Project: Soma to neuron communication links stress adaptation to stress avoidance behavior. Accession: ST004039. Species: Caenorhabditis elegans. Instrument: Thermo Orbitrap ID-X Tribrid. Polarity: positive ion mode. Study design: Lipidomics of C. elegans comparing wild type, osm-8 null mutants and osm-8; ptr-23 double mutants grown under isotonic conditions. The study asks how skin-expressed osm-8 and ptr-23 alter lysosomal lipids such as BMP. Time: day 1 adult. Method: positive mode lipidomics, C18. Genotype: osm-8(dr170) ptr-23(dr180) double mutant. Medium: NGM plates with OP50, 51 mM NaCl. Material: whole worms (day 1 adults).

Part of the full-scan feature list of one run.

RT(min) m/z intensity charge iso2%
3.81 719.497 6.9e5 - -
3.81 400.378 6.3e5 - -
3.81 818.496 5.9e5 1 -
3.81 427.264 5.7e5 3 -
3.81 916.554 5.1e5 1 -
3.81 890.539 3.5e5 - -
3.81 592.360 3.5e5 - -
3.81 593.049 2.4e5 - -
3.81 732.481 2.1e5 - -
3.81 423.383 2.0e5 - -
3.81 800.485 2.0e5 - -
3.81 716.551 1.9e5 - -
3.81 604.400 1.5e5 - -
3.84 428.373 1.3e6 1 -
3.84 415.321 1.1e6 - -
3.84 688.455 6.5e5 1 -
3.84 338.342 6.4e5 - -
3.84 644.392 5.2e5 1 -
3.84 800.507 2.8e5 1 -
3.84 356.352 2.5e5 - -
3.84 370.254 2.5e5 - -
3.84 874.544 2.5e5 - -
3.84 656.390 2.5e5 - -
3.84 862.543 2.0e5 - -
3.84 1023.149 1.9e5 2 -
3.84 672.525 1.9e5 - -
3.84 682.770 1.8e5 3 -
3.84 421.367 1.6e5 - -
3.84 531.274 1.6e5 - -
3.86 712.455 9.5e5 1 -
3.86 856.533 9.5e5 1 -
3.86 407.255 6.2e5 - -
3.86 730.466 5.2e5 1 -
3.86 354.337 3.9e5 - -
3.86 577.361 3.7e5 - -
3.86 519.827 3.5e5 - -
3.86 816.501 3.3e5 - -
3.86 692.449 3.1e5 - -
3.86 788.507 2.8e5 - -
3.86 690.471 2.7e5 - -
